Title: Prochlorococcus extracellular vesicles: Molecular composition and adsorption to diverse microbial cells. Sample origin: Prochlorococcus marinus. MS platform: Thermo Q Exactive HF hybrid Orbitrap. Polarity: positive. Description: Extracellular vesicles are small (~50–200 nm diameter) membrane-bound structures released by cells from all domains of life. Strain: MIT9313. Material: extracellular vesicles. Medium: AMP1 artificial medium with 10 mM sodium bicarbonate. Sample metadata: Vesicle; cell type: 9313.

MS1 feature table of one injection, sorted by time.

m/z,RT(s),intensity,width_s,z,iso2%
186.222,262,1.8e5,21,-,-
241.227,262,1.3e5,7,-,-
200.237,262,3.7e4,17,-,-
124.042,263,3.8e4,7,-,-
237.196,263,3.8e4,63,-,-
209.102,268,9.1e4,26,-,-
408.368,268,5.9e4,186,-,-
506.040,268,5.0e4,74,-,-
226.128,268,4.0e4,21,-,-
194.997,268,4.0e4,92,-,-
231.084,270,7.2e4,30,-,-
192.123,272,5.2e4,25,-,-
89.080,272,5.1e4,50,-,-
183.073,273,3.8e4,14,-,-
117.103,276,7.3e4,13,-,-
124.041,276,5.9e4,41,-,-
207.124,277,3.7e4,16,-,-
181.102,280,4.7e4,31,-,-
127.073,281,4.3e4,93,-,-
198.112,283,3.6e4,57,-,-
98.097,284,4.6e4,112,-,-
106.065,284,4.2e4,25,-,-
103.098,284,4.2e4,166,-,-
123.075,284,3.9e4,33,-,-
452.395,286,8.0e4,205,-,-
196.108,286,3.6e4,39,-,-
220.170,287,9.1e4,465,-,-
124.041,287,5.4e4,16,-,-
186.185,287,4.2e4,7,-,-
172.153,287,3.7e4,29,-,-
587.454,288,1.4e5,307,-,-
264.159,288,3.7e4,14,-,-
496.421,290,4.3e4,136,-,-
216.086,290,4.2e4,25,-,-
178.098,290,3.6e4,74,-,-
205.108,290,3.6e4,12,-,-
182.190,290,3.6e4,10,-,-
305.157,291,4.1e4,49,-,-
184.170,291,3.7e4,87,-,-
156.113,291,3.6e4,37,-,-
352.201,292,5.4e4,118,-,-
283.668,292,4.4e4,13,-,-
85.051,292,4.2e4,17,-,-
96.922,294,5.2e4,59,-,-
215.077,295,4.0e4,49,-,-
120.102,296,8.8e4,15,-,-
313.044,297,3.9e4,127,-,-
143.114,298,7.6e4,306,-,-
232.154,298,5.7e4,32,-,-
168.088,298,3.9e4,11,-,-
124.041,299,5.7e4,11,-,-
680.480,300,4.8e4,249,-,-
341.037,300,4.0e4,47,-,-
180.079,300,3.9e4,9,-,-
112.062,301,1.4e5,17,-,-
532.204,301,5.6e4,38,-,-
168.102,301,4.9e4,29,-,-
382.150,301,4.3e4,23,-,-
267.147,301,3.6e4,21,-,-
258.170,302,2.3e5,24,-,-
283.166,302,1.5e5,37,-,-
143.120,302,1.5e5,159,-,-
245.150,302,4.2e4,8,-,-
384.156,303,1.0e5,30,-,-
392.098,303,6.4e4,52,-,-
399.251,303,4.8e4,150,-,-
198.112,304,3.8e4,12,-,-
405.135,305,1.2e5,26,-,-
555.318,305,5.4e4,146,-,-
124.041,305,5.4e4,8,-,-
394.353,307,1.1e5,216,-,-
494.042,307,3.8e4,17,-,-
531.201,308,2.8e5,36,-,-
365.136,308,5.5e4,293,-,-
443.334,308,5.3e4,222,-,-
181.134,308,4.2e4,154,-,-
179.065,308,3.8e4,101,-,-
452.147,309,1.9e5,188,-,-
94.930,309,5.8e4,113,-,-
425.287,309,4.5e4,128,-,-
194.129,309,4.5e4,185,-,-
454.103,309,4.3e4,9,-,-
206.104,309,4.1e4,48,-,-
115.051,309,4.0e4,117,-,-
264.159,309,3.8e4,17,-,-
274.910,310,1.1e5,22,-,-
140.682,310,7.6e4,21,-,-
202.975,310,5.0e4,16,-,-
340.883,310,4.2e4,5,-,-
194.104,310,3.7e4,39,-,-
124.041,311,6.3e4,11,-,-
167.079,313,6.1e4,65,-,-
309.131,313,3.9e4,17,-,-
197.103,313,3.6e4,14,-,-
102.034,314,3.8e4,46,-,-
180.138,316,6.1e4,121,-,-
292.876,317,3.6e4,16,-,-
124.041,318,5.7e4,12,-,-
187.127,319,3.7e4,24,-,-
216.159,320,6.5e4,29,-,-
142.123,322,6.7e4,15,-,-
156.113,325,3.6e4,45,-,-
106.065,328,3.7e4,24,-,-
365.207,331,4.6e4,121,-,-
354.036,332,4.6e4,112,-,-
506.040,332,4.4e4,83,-,-
383.218,333,3.7e4,45,-,-
277.095,334,4.1e4,55,-,-
326.900,334,3.7e4,65,-,-
194.128,336,3.7e4,13,-,-
124.041,337,5.2e4,16,-,-
457.350,339,4.4e4,113,-,-
188.958,340,4.9e4,252,-,-
189.114,340,3.8e4,75,-,-
213.196,341,8.2e4,23,-,-
124.041,341,5.3e4,10,-,-
309.131,343,4.5e4,37,-,-
190.957,344,4.8e4,254,-,-
322.295,344,4.1e4,108,-,-
196.108,346,4.0e4,83,-,-
178.098,346,3.6e4,40,-,-
482.405,348,5.4e4,232,-,-
187.127,348,3.6e4,87,-,-
124.041,349,5.3e4,22,-,-
663.454,350,4.0e4,39,-,-
376.319,351,7.5e4,141,-,-
392.292,351,5.4e4,229,-,-
237.233,352,7.5e4,463,-,-
183.975,353,3.5e4,11,-,-
166.086,354,4.3e4,89,-,-
123.941,354,3.8e4,84,-,-
182.190,355,3.9e4,51,-,-
173.129,358,4.7e4,27,-,-
135.121,359,6.8e4,16,-,-
352.321,359,6.5e4,137,-,-
350.327,359,5.1e4,191,-,-
174.137,362,3.5e5,24,1,-
290.884,362,6.6e4,102,-,-
555.318,362,5.4e4,129,-,-
127.125,362,4.6e4,18,-,-
530.143,362,4.2e4,90,-,-
476.264,362,4.1e4,94,-,-
494.042,362,3.7e4,44,-,-
128.131,363,1.8e5,23,-,-
98.097,363,1.7e5,17,-,-
245.201,363,1.3e5,453,-,-
228.196,363,8.4e4,351,-,-
273.148,363,3.7e4,61,-,-
224.176,363,3.6e4,29,-,-
223.180,364,6.8e4,304,-,-
124.041,365,6.2e4,26,-,-
420.332,365,4.8e4,156,-,-
235.081,366,1.3e5,492,-,-
457.350,366,3.6e4,10,-,-
146.980,366,2.9e5,452,-,-
351.952,366,4.7e4,258,-,-
127.073,366,3.5e4,22,-,-
230.194,367,3.6e4,43,-,-
172.976,368,7.2e4,16,-,-
375.049,370,3.9e4,26,-,-
496.421,370,3.8e4,23,-,-
141.202,371,4.6e4,20,-,-
244.191,372,6.6e4,301,-,-
304.285,372,4.4e4,287,-,-
432.280,372,4.1e4,189,-,-
88.051,376,3.6e5,503,-,-
129.139,376,7.4e4,125,-,-
106.065,376,3.6e4,27,-,-
383.218,377,3.7e4,73,-,-
86.097,379,4.4e4,27,-,-
101.116,379,3.6e4,122,-,-
185.165,380,3.0e5,30,1,-
91.095,380,4.4e4,13,-,-
355.934,382,1.3e5,236,-,-
206.025,382,1.3e5,152,-,-
215.125,382,5.9e4,173,-,-
198.149,382,5.3e4,286,-,-
238.191,382,5.0e4,253,-,-
340.882,382,4.8e4,4,-,-
96.922,382,4.7e4,23,-,-
245.150,382,3.9e4,57,-,-
199.119,383,3.6e4,24,-,-
181.134,384,4.4e4,100,-,-
381.110,384,4.2e4,12,-,-
129.070,384,4.1e4,85,-,-
120.066,384,4.0e4,26,-,-
390.277,384,3.8e4,12,-,-
195.088,384,3.6e4,36,-,-
216.086,386,3.7e4,9,-,-
181.170,390,3.3e5,519,-,-
445.165,390,1.0e5,231,-,-
354.337,390,8.3e4,271,-,-
266.173,390,5.1e4,173,-,-
167.118,390,5.0e4,312,-,-
266.007,390,4.9e4,50,-,-
240.142,390,8.0e4,65,-,-
492.324,390,4.5e4,241,-,-
305.157,390,4.1e4,79,-,-
172.153,390,3.9e4,23,-,-
224.176,391,3.6e4,16,-,-
388.254,392,5.2e4,266,-,-
195.149,392,5.2e4,313,-,-
247.180,392,4.6e4,171,-,-
169.134,392,3.7e4,34,-,-
220.119,393,3.8e4,16,-,-
131.082,393,3.5e4,29,-,-
189.114,394,4.1e4,24,-,-
267.147,394,3.6e4,41,-,-
399.308,395,5.8e4,213,-,-
210.160,396,9.5e4,280,-,-
381.110,397,5.2e4,10,-,-
277.095,397,5.0e4,67,-,-
124.042,398,6.1e4,11,-,-
141.202,398,5.1e4,14,-,-
141.547,399,6.9e4,38,-,-
193.170,399,3.8e4,55,-,-
115.051,399,3.7e4,31,-,-
150.128,399,3.7e4,42,-,-
163.076,401,5.9e4,305,-,-
198.113,401,4.5e4,157,-,-
123.941,401,4.0e4,25,-,-
133.105,402,3.0e5,335,-,-
175.108,402,5.0e4,304,-,-
179.065,402,3.7e4,39,-,-
371.363,403,5.8e4,120,-,-
273.298,403,4.1e4,65,-,-
476.264,403,3.8e4,29,-,-
400.244,404,1.0e5,261,-,-
238.119,404,5.8e4,193,-,-
407.374,404,5.2e4,66,-,-
165.102,404,4.2e4,69,-,-
225.160,404,4.1e4,83,-,-
263.248,404,3.6e4,35,-,-
223.217,404,3.5e4,17,-,-
452.147,405,1.8e5,149,-,-
444.271,405,6.1e4,193,-,-
201.160,405,5.2e4,265,-,-
239.175,405,4.7e4,24,-,-
390.348,405,4.3e4,59,-,-
172.133,405,4.1e4,22,-,-
187.098,405,3.6e4,59,-,-
166.086,406,3.6e4,54,-,-
169.069,409,4.9e4,5,-,-
208.170,412,5.5e4,385,-,-
146.081,413,4.9e4,42,-,-
186.944,413,3.9e4,36,-,-
165.139,414,4.8e4,109,-,-
243.226,414,3.9e4,12,-,-
170.117,414,6.0e4,176,-,-
166.083,419,3.7e4,13,-,-
300.192,420,7.6e4,79,-,-
183.975,420,4.1e4,20,-,-
115.557,420,4.0e4,13,-,-
169.134,420,3.8e4,20,-,-
184.170,420,3.6e4,34,-,-
159.113,421,5.5e4,282,-,-
306.181,421,4.1e4,202,-,-
245.150,421,4.0e4,11,-,-
209.201,422,4.4e4,30,-,-
173.128,422,4.4e4,102,-,-
264.145,422,4.1e4,121,-,-
153.066,422,3.8e4,18,-,-
232.154,422,3.6e4,13,-,-
257.150,423,6.0e4,244,-,-
111.075,423,4.5e4,29,-,-
197.128,424,5.4e4,97,-,-
326.900,424,3.9e4,15,-,-
114.055,424,3.6e4,7,-,-
196.144,426,6.0e4,307,-,-
232.119,426,5.3e4,87,-,-
211.144,427,7.6e4,91,-,-
239.223,428,4.1e4,46,-,-
179.154,428,3.6e4,22,-,-
178.098,430,5.4e4,86,-,-
127.050,431,1.7e5,95,-,-
183.124,431,4.3e4,17,-,-
116.144,431,4.0e4,53,-,-
350.326,431,3.6e4,6,-,-
140.682,432,8.6e4,23,-,-
141.547,432,8.1e4,31,-,-
337.983,432,8.0e4,44,-,-
120.066,432,4.2e4,32,-,-
150.077,432,4.1e4,20,-,-
399.250,432,3.6e4,16,-,-
190.107,433,4.5e5,128,-,-
163.098,433,2.1e5,157,-,-
261.121,433,1.8e5,159,-,-
226.211,433,1.2e5,109,-,-
181.108,433,1.1e5,86,-,-
188.093,433,1.1e5,124,-,-
223.192,433,1.1e5,110,-,-
194.128,433,7.5e4,40,-,-
259.255,433,6.8e4,73,-,-
180.113,433,5.0e4,104,-,-
172.206,433,4.2e4,172,-,-
408.368,433,4.0e4,5,-,-
171.088,433,4.0e4,29,-,-
86.097,433,3.9e4,20,-,-
724.506,433,3.8e4,22,-,-
224.176,433,3.8e4,11,-,-
310.926,433,3.6e4,9,-,-
164.093,434,1.2e5,125,-,-
206.104,434,5.9e4,89,-,-
335.986,434,5.7e4,33,-,-
332.186,434,5.2e4,278,-,-
415.104,434,4.9e4,66,-,-
196.108,434,4.5e4,61,-,-
156.102,434,4.2e4,319,-,-
120.056,435,4.6e4,129,-,-
96.064,436,7.3e4,179,-,-
205.108,438,5.5e4,102,-,-
183.113,438,5.4e4,222,-,-
313.044,438,4.4e4,66,-,-
120.102,438,4.2e4,80,-,-
237.196,438,3.7e4,5,-,-
245.150,439,4.6e4,50,-,-
181.040,439,4.0e4,32,-,-
126.896,440,1.2e5,47,-,-
227.980,440,1.0e5,41,-,-
167.922,440,7.3e4,43,-,-
373.093,441,1.6e5,225,-,-
147.113,441,1.2e5,223,-,-
124.898,441,1.0e5,43,-,-
202.109,441,9.6e4,129,-,-
98.080,441,6.9e4,112,-,-
98.097,441,4.4e4,27,-,-
261.160,441,4.4e4,34,-,-
532.203,442,7.7e4,63,-,-
144.113,442,6.6e4,93,-,-
210.112,442,6.0e4,160,-,-
182.173,442,5.3e4,288,-,-
147.080,442,4.3e4,123,-,-
133.076,442,4.1e4,82,-,-
377.053,442,3.8e4,5,-,-
182.092,443,6.0e4,74,-,-
169.072,443,5.7e4,75,-,-
168.088,443,4.3e4,48,-,-
204.124,443,3.9e4,24,-,-
352.321,443,3.9e4,6,-,-
141.148,443,3.8e4,8,-,-
213.123,444,6.1e4,135,-,-
169.134,444,3.7e4,10,-,-
120.066,444,3.6e4,33,-,-
142.119,445,2.3e5,10,-,-
113.091,445,1.7e5,186,-,-
126.077,445,5.3e4,365,-,-
173.082,445,4.5e4,79,-,-
98.061,446,4.9e4,195,-,-
113.060,446,3.8e4,45,-,-
225.982,447,1.0e5,39,-,-
165.924,447,7.4e4,48,-,-
454.103,447,3.9e4,15,-,-
187.144,448,8.1e4,316,-,-
207.124,448,4.9e4,151,-,-
198.124,448,4.7e4,191,-,-
172.110,449,6.0e4,128,-,-
120.081,449,3.8e4,13,-,-
227.139,449,3.7e4,13,-,-
449.147,450,3.6e5,75,1,-
531.201,450,3.5e5,105,-,-
354.051,450,1.3e5,91,-,-
251.223,450,9.2e4,108,-,-
155.129,450,9.0e4,172,-,-
208.181,450,6.9e4,117,-,-
131.082,450,4.8e4,118,-,-
153.113,450,4.8e4,71,-,-
244.033,450,3.9e4,7,-,-
309.041,451,1.5e5,78,-,-
187.108,451,1.2e5,158,-,-
177.077,451,6.0e4,89,-,-
381.110,451,5.7e4,53,-,-
199.108,451,5.5e4,292,-,-
281.162,451,5.2e4,37,-,-
211.119,451,5.2e4,150,-,-
120.091,451,5.2e4,122,-,-
154.061,451,4.9e4,136,-,-
216.124,451,4.0e4,66,-,-
399.308,451,4.0e4,10,-,-
274.910,451,3.8e4,25,-,-
250.144,451,3.6e4,21,-,-
175.098,452,1.3e5,147,-,-
197.103,452,4.1e4,35,-,-
588.457,453,7.5e4,101,-,-
138.092,453,4.3e4,74,-,-
187.127,453,4.1e4,7,-,-
243.226,453,6.6e4,65,-,-
436.152,453,3.9e4,19,-,-
150.103,454,1.2e5,133,-,-
463.163,454,4.8e4,41,-,-
107.072,454,4.5e4,29,-,-
137.107,454,4.5e4,116,-,-
264.145,454,4.2e4,24,-,-
165.102,454,3.9e4,55,-,-
98.097,454,3.6e4,77,-,-
137.082,455,2.8e5,126,-,-
136.051,455,1.7e5,39,-,-
130.097,455,9.8e4,82,-,-
130.061,455,7.6e4,66,-,-
178.109,455,7.5e4,106,-,-
184.108,455,5.9e4,144,-,-
